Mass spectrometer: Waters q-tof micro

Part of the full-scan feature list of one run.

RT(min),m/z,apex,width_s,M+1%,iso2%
4.00,651.536,3.1e4,3,47,-
4.00,740.526,2.6e4,7,50,-
4.00,714.520,2.1e4,3,-,-
4.00,933.548,1.4e4,3,53,-
4.01,369.353,3.3e4,5,30,5
4.01,854.568,5.5e4,5,55,15
4.01,828.553,1.0e5,3,50,27
4.02,806.571,1.9e6,4,48,-
4.02,806.859,2.4e4,2,-,-
4.02,844.528,1.9e4,5,51,-
4.02,696.497,1.2e4,3,47,15
4.03,790.556,2.6e4,5,-,-
4.04,858.601,7.3e4,4,55,18
4.05,730.539,3.7e5,5,43,-
4.05,764.552,4.4e4,3,47,-
4.05,832.586,1.1e6,5,50,15
4.05,884.618,2.9e4,3,60,19
4.05,653.550,2.0e4,6,52,12
4.05,870.543,1.5e4,5,-,-
4.06,601.519,2.5e4,3,45,-
4.06,752.523,2.4e4,7,45,-
4.07,722.513,1.4e4,5,46,23
4.07,627.534,8.6e4,3,44,11
4.07,668.545,1.3e4,2,41,12
4.07,770.569,1.6e5,4,47,15
4.07,778.543,3.5e4,2,-,-
4.07,887.564,3.1e4,3,55,19
4.08,792.570,2.7e4,4,-,-
4.08,904.590,1.6e4,3,53,-
4.11,742.571,1.4e4,6,48,-
4.12,734.511,1.4e4,2,62,22
4.14,788.555,1.5e4,2,54,-
4.15,766.570,1.8e5,3,47,13
4.15,792.580,6.1e4,3,37,-
4.15,577.519,5.9e4,5,40,10
4.15,718.538,3.4e4,3,39,-
4.15,837.548,2.6e4,5,45,14
4.15,836.544,1.9e4,4,-,-
4.16,764.522,1.7e5,3,45,-
4.17,790.538,2.0e5,4,48,-
4.17,728.521,3.1e4,3,42,-
4.17,653.551,2.5e4,3,55,15
4.17,863.566,2.2e4,5,49,16
4.17,909.547,1.3e4,3,48,-
4.17,887.564,1.8e5,3,52,17
4.17,904.591,9.2e4,3,54,17
4.17,913.581,1.3e4,3,60,21
4.18,627.535,4.4e5,3,43,10
4.18,706.539,3.2e6,3,41,10
4.18,706.809,7.3e4,2,-,-
4.18,706.965,3.5e4,2,3,-
4.19,184.074,3.5e4,8,-,-
4.19,703.575,1.0e6,2,40,10
4.19,603.535,6.2e4,6,43,10
4.19,862.626,1.8e4,2,44,-
4.21,808.586,8.8e5,5,47,13
4.21,492.477,7.2e4,2,37,8
4.21,782.570,1.2e6,3,46,12
4.21,722.512,4.5e4,3,48,11
4.21,834.601,1.8e5,5,52,16
4.23,732.555,4.6e6,4,54,13
4.23,732.829,1.6e5,3,-,-
4.23,732.988,7.8e4,3,20,-
4.23,733.063,4.1e4,2,5,-
4.23,734.352,2.4e4,2,-,-
4.26,759.229,1.3e4,2,12,-
4.26,758.571,3.7e6,9,51,13
4.26,758.851,9.7e4,3,-,-
4.26,759.012,4.6e4,2,11,-
4.26,759.085,1.7e4,2,-,-
4.26,790.572,1.2e5,3,52,-
4.27,577.520,1.9e5,3,41,9
4.27,518.493,1.8e5,3,37,8
4.27,816.587,3.7e4,3,54,-
4.27,536.504,3.1e4,3,37,-
4.27,749.534,3.1e4,3,43,13
4.27,780.555,5.7e4,7,45,-
4.29,754.539,5.8e4,4,48,-
4.32,820.590,1.7e4,3,54,-
4.34,759.012,3.5e4,3,9,-
4.34,758.722,2.3e4,3,-,-
4.36,784.586,1.7e6,5,46,12
4.36,784.869,1.6e4,2,-,-
4.36,740.523,3.0e5,3,44,13
4.36,599.504,2.0e4,3,40,8
4.37,792.584,5.5e5,3,49,14
4.37,742.574,1.7e4,2,-,-
4.38,818.607,1.1e5,3,52,16
4.38,625.519,2.7e4,4,48,-
4.38,766.539,5.8e5,4,45,14
4.38,690.508,9.8e4,3,41,10
4.38,770.569,2.1e4,6,-,-
4.39,682.562,2.0e5,3,43,12
4.39,700.573,1.9e5,3,44,11
4.39,520.509,4.2e4,3,35,7
4.39,538.520,3.5e4,2,39,-
4.39,788.528,1.8e4,4,49,-
4.39,720.554,1.2e5,3,42,29
4.40,808.586,2.3e5,5,50,-
4.40,860.617,3.5e4,4,58,17
4.40,796.586,5.4e4,4,49,14
4.40,738.519,1.3e4,2,39,-
4.40,716.529,2.5e5,3,42,10
4.40,575.504,1.7e4,4,39,-
4.41,838.559,1.4e4,18,54,-
4.41,906.607,1.5e4,3,64,21
4.42,518.493,4.3e4,2,43,-
4.42,889.581,2.9e4,3,56,18
4.42,629.550,7.4e4,3,45,10
4.43,364.261,1.3e4,3,-,-
4.43,512.503,1.2e4,2,36,-
4.43,748.528,9.3e5,2,44,12
4.43,705.590,1.9e5,2,44,11
4.43,774.544,1.6e5,4,50,14
4.43,607.509,1.6e4,3,48,12
4.43,770.512,2.7e4,3,50,16
4.45,804.560,1.3e4,2,51,-
4.45,792.588,3.0e5,3,49,-
4.46,766.571,4.3e5,3,47,17
4.46,778.540,2.8e4,3,51,-
4.46,807.571,1.7e4,5,-,-
4.47,690.531,8.1e4,3,41,-
4.47,788.552,2.3e4,4,-,-
4.47,806.568,3.4e4,5,-,-
4.49,810.601,7.3e5,4,49,14
4.49,720.555,9.6e5,2,41,10
4.49,860.617,2.6e4,3,52,17
4.49,848.614,1.3e4,3,53,16
4.49,822.602,4.8e4,3,54,15
4.51,742.540,1.6e5,5,44,12
4.51,796.588,6.7e4,2,48,16
4.52,746.570,2.0e6,3,43,11
4.52,746.847,2.8e4,3,-,-
4.53,506.493,1.3e5,2,37,8
4.53,524.504,2.0e4,2,37,7
4.54,766.541,1.5e5,3,44,-
4.54,772.585,7.8e5,5,46,13
4.55,692.558,5.3e5,3,39,10
4.55,714.540,1.6e4,2,45,-
4.56,794.605,8.0e5,3,48,14
4.56,820.621,8.3e4,3,49,-
4.56,816.588,2.4e4,3,49,-
4.57,768.589,1.3e6,2,45,12
4.57,790.571,4.0e4,3,45,-
4.57,655.565,3.3e4,3,48,12
4.58,793.560,2.1e4,3,-,-
4.58,915.596,1.7e4,3,53,18
4.58,721.579,2.4e4,3,17,-
4.58,538.519,1.5e4,3,37,-
4.59,860.615,5.8e4,3,56,-
4.59,740.556,2.8e4,2,46,-
4.59,832.581,2.3e4,3,55,-
4.59,718.574,1.1e6,3,40,-
4.59,856.583,1.4e4,2,50,-
4.60,810.600,8.9e5,5,48,14
4.60,629.550,8.4e4,3,46,13
4.60,889.580,2.9e4,3,54,19
4.60,702.587,2.2e4,2,45,11
4.60,834.600,6.1e5,2,51,-
4.60,906.605,1.5e4,3,55,20
4.61,762.538,1.3e4,4,49,-
4.62,776.558,8.6e4,4,49,15
4.62,750.543,8.1e5,3,45,12
4.63,836.615,4.8e5,4,50,15
4.63,609.524,1.6e4,3,46,11
4.63,484.282,1.7e4,3,29,7
4.63,724.528,1.1e6,3,42,11
4.63,364.262,3.0e4,3,20,2
4.64,583.509,2.6e4,3,40,10
4.64,361.274,1.3e4,3,23,-
4.64,746.502,1.6e4,4,50,17
4.65,780.561,3.6e4,3,46,-
4.66,754.539,7.5e4,3,47,-
4.66,806.587,2.6e4,3,59,-
4.66,784.585,3.1e5,5,47,-
4.66,798.601,9.7e4,6,49,15
4.67,674.513,4.5e4,3,38,9
4.67,700.528,1.9e4,5,46,-
4.68,792.582,4.4e4,3,54,-
4.68,704.527,4.0e4,3,42,12
4.69,718.576,7.2e5,2,-,-
4.69,744.591,4.1e5,3,44,19
4.69,730.541,4.8e4,4,47,-
4.69,770.603,5.5e4,5,47,-
4.69,766.571,2.4e4,3,50,-
4.69,740.557,3.5e4,3,48,-
4.70,756.548,2.5e4,5,39,-
4.72,752.558,7.5e4,3,43,-
4.72,820.619,5.2e4,3,49,24
4.72,663.454,2.5e4,7,45,-
4.72,818.573,2.9e4,3,56,-
4.72,756.567,2.5e4,1,-,-
4.72,706.574,2.0e4,3,41,12
4.73,726.544,5.5e4,2,45,13
4.73,824.616,2.2e4,4,47,18
4.73,605.550,7.9e4,3,45,12
4.73,796.600,1.3e4,3,-,-
4.73,520.509,3.5e4,2,35,9
4.73,814.539,3.5e4,2,51,20
4.73,865.581,2.2e4,3,56,16
